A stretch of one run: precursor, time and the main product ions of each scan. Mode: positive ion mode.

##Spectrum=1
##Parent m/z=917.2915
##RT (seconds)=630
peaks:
(610.918 4),
(611.877 28),
(612.881 100),
(613.887 83),
(614.895 20),
(615.339 1),
(615.499 2),
(615.898 2),
(914.403 5)

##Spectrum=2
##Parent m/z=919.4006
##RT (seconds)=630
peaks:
(611.924 1),
(612.884 15),
(613.888 90),
(614.891 100),
(615.902 22),
(616.345 1),
(616.511 5),
(616.708 1),
(616.896 3),
(916.404 5)

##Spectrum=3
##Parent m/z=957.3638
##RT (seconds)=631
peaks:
(59.063 6),
(609.865 1),
(610.871 1),
(611.884 1),
(612.884 4),
(613.890 30),
(614.892 53),
(615.898 5),
(919.280 5),
(919.349 2),
(940.759 1),
(957.364 100)

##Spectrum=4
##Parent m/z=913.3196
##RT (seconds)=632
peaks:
(607.852 2),
(608.859 21),
(609.866 25),
(610.871 21),
(611.878 14),
(612.884 8),
(613.889 3),
(910.392 1),
(913.317 100)

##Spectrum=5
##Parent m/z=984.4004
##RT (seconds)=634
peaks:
(88.077 1),
(88.113 8),
(607.852 2),
(608.857 18),
(609.865 21),
(610.870 18),
(611.877 12),
(612.881 7),
(613.888 4),
(910.377 1),
(913.317 32),
(918.279 1),
(924.310 2),
(924.556 1),
(925.303 1),
(926.299 1),
(967.793 5),
(981.263 1),
(984.398 100)

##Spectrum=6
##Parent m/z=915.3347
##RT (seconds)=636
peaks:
(609.865 2),
(610.871 28),
(611.877 30),
(612.882 18),
(613.889 7),
(614.894 1),
(912.394 1),
(915.331 100)

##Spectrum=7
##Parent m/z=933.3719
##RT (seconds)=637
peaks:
(611.879 1),
(612.883 16),
(613.890 23),
(614.892 2),
(627.903 2),
(628.911 32),
(629.918 16),
(630.922 1),
(918.267 1),
(918.349 12),
(933.372 100)

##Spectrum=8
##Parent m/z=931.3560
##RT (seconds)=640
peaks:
(431.094 1),
(523.472 14),
(537.489 7),
(549.741 2),
(551.501 76),
(565.522 7),
(579.532 12),
(607.565 1),
(607.594 2),
(610.868 4),
(611.877 11),
(612.878 8),
(613.879 2),
(613.903 2),
(625.888 2),
(626.894 16),
(627.840 1),
(627.905 18),
(628.907 13),
(629.935 3),
(643.912 1),
(744.764 1),
(809.003 1),
(824.502 1),
(824.549 1),
(824.602 3),
(824.640 1),
(824.678 3),
(824.766 100),
(825.558 1),
(827.223 1),
(871.367 1),
(913.768 4),
(914.756 1),
(914.796 3),
(931.358 94)

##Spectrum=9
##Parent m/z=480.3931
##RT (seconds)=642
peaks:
(88.113 100),
(89.116 38),
(90.119 4),
(102.129 1),
(299.056 1),
(400.310 2),
(414.269 2),
(445.364 2),
(463.133 1),
(463.376 3),
(480.395 83)

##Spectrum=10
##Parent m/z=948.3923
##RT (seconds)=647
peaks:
(610.870 1),
(611.876 9),
(612.883 9),
(613.887 4),
(642.926 2),
(643.933 19),
(644.938 16),
(645.944 6),
(646.948 1),
(945.339 1),
(948.390 100)

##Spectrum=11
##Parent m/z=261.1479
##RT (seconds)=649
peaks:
(62.983 13),
(88.114 17),
(98.975 100),
(99.977 44),
(116.985 44),
(117.988 15),
(134.996 20),
(140.002 41),
(141.006 16),
(158.011 59),
(159.015 26),
(159.052 12),
(159.996 33),
(160.036 55),
(176.020 14),
(177.004 27),
(177.043 48),
(177.063 33),
(178.047 51),
(178.065 25),
(184.095 16),
(195.016 29),
(195.050 21),
(196.018 44),
(196.055 69),
(200.053 17),
(201.025 17),
(201.063 35),
(201.074 26),
(218.069 14),
(219.071 32),
(220.065 25),
(220.091 11),
(237.026 17),
(242.972 30),
(244.124 17)

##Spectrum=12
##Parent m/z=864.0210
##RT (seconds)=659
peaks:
(59.062 2),
(177.109 2),
(184.072 12),
(491.350 6),
(564.521 31),
(565.505 10),
(579.534 100),
(591.527 21),
(591.553 7),
(679.448 8),
(744.628 12),
(762.589 97),
(762.620 32),
(772.837 36),
(804.666 17),
(804.691 12),
(828.688 13),
(846.722 8),
(846.838 21)

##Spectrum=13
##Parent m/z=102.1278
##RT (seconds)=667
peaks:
(53.005 1),
(58.067 3),
(59.900 1),
(60.047 26),
(60.084 24),
(74.098 1),
(102.129 100)

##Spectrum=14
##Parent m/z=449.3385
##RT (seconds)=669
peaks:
(59.062 13),
(121.030 1),
(149.023 100),
(167.034 4),
(191.072 2),
(209.081 1),
(279.159 4),
(391.286 14),
(449.333 9)

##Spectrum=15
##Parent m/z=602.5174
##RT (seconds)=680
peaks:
(88.079 1),
(88.112 57),
(212.117 10),
(328.236 1),
(355.275 1),
(384.327 2),
(413.271 1),
(413.293 2),
(431.098 2),
(438.848 1),
(439.337 1),
(441.349 1),
(441.379 2),
(452.944 1),
(455.331 4),
(464.335 2),
(464.372 6),
(464.424 2),
(480.864 4),
(483.370 7),
(484.829 2),
(500.302 1),
(515.442 1),
(516.267 2),
(522.777 1),
(535.098 1),
(537.256 1),
(542.201 2),
(543.229 5),
(549.407 2),
(567.512 2),
(573.267 1),
(584.313 3),
(585.400 1),
(585.433 2),
(602.515 100)

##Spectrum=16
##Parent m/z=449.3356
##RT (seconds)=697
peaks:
(59.062 40),
(121.028 2),
(149.023 100),
(167.033 7),
(191.069 2),
(209.080 1),
(279.157 5),
(362.924 2),
(391.284 21),
(449.342 48)

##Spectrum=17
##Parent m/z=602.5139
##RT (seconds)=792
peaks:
(59.062 1),
(88.074 1),
(88.112 57),
(133.086 2),
(212.117 34),
(258.949 1),
(413.282 4),
(415.265 2),
(417.259 4),
(427.300 5),
(441.321 4),
(455.329 6),
(469.361 5),
(483.364 8),
(537.250 3),
(602.514 100)

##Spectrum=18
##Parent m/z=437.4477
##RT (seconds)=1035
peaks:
(57.072 3),
(71.086 3),
(84.080 1),
(88.112 74),
(89.115 2),
(102.129 3),
(113.133 3),
(149.022 85),
(150.026 43),
(167.033 14),
(168.036 6),
(256.968 5),
(262.150 4),
(274.973 17),
(279.159 5),
(280.164 11),
(292.986 27),
(334.997 2),
(335.037 5),
(350.342 17),
(377.184 3),
(377.200 5),
(377.241 5),
(385.308 3),
(391.282 3),
(392.287 100),
(392.320 2),
(395.208 5),
(396.285 3),
(402.334 2),
(420.320 11),
(420.346 4),
(437.446 49)

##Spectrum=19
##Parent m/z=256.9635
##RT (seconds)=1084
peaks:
(56.967 10),
(71.954 14),
(98.975 63),
(112.922 13),
(116.984 31),
(127.088 17),
(130.931 10),
(131.082 22),
(163.073 18),
(164.079 25),
(172.943 36),
(173.129 100),
(177.005 19),
(177.042 12),
(190.954 33),
(195.018 20),
(195.054 18),
(198.115 13),
(206.981 9),
(208.965 45),
(214.952 16),
(214.961 15),
(215.138 9),
(216.967 9),
(219.088 11),
(219.179 16),
(232.965 23),
(234.977 14),
(235.000 9),
(237.103 9),
(239.131 9),
(239.138 12),
(240.143 54),
(250.977 39),
(250.995 14),
(256.965 99)

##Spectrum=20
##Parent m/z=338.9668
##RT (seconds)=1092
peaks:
(98.976 15),
(101.057 7),
(114.963 4),
(127.087 4),
(158.999 14),
(176.023 5),
(177.007 25),
(177.039 5),
(190.954 7),
(192.949 4),
(195.016 34),
(195.057 5),
(208.965 10),
(210.964 5),
(219.016 9),
(232.956 4),
(234.962 6),
(236.940 6),
(236.981 8),
(237.027 30),
(250.974 6),
(252.973 9),
(253.001 5),
(254.958 5),
(256.125 5),
(256.962 15),
(274.974 49),
(279.043 4),
(279.075 9),
(292.984 100),
(293.017 6),
(297.995 5),
(299.001 3),
(306.999 7),
(335.033 13),
(338.967 53)

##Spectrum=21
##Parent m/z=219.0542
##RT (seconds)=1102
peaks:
(54.987 2),
(54.994 2),
(56.967 7),
(71.952 10),
(98.975 100),
(116.985 39),
(118.089 1),
(119.088 1),
(121.103 2),
(134.996 20),
(147.079 1),
(153.006 3),
(158.014 4),
(158.996 10),
(159.032 7),
(177.006 24),
(177.042 31),
(178.043 1),
(195.017 39),
(195.053 24),
(196.018 2),
(202.114 1),
(203.147 4),
(213.029 1),
(213.969 1),
(219.055 2)

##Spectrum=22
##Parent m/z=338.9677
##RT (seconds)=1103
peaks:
(84.081 3),
(98.976 13),
(114.963 3),
(116.984 4),
(127.086 4),
(158.995 8),
(172.944 2),
(177.006 20),
(177.040 5),
(190.955 8),
(195.016 41),
(196.916 2),
(198.987 6),
(208.965 4),
(219.016 7),
(219.053 4),
(237.027 24),
(237.063 6),
(238.104 3),
(250.980 7),
(253.006 3),
(256.132 7),
(256.961 13),
(272.952 7),
(274.973 27),
(274.995 3),
(279.052 5),
(279.081 5),
(292.985 100),
(296.977 3),
(297.986 4),
(307.000 6),
(316.001 3),
(317.018 4),
(335.029 8),
(338.966 55)

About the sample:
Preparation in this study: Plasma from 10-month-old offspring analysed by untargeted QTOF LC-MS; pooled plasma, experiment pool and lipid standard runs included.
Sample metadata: material: lipid standards; run type: standard
Project: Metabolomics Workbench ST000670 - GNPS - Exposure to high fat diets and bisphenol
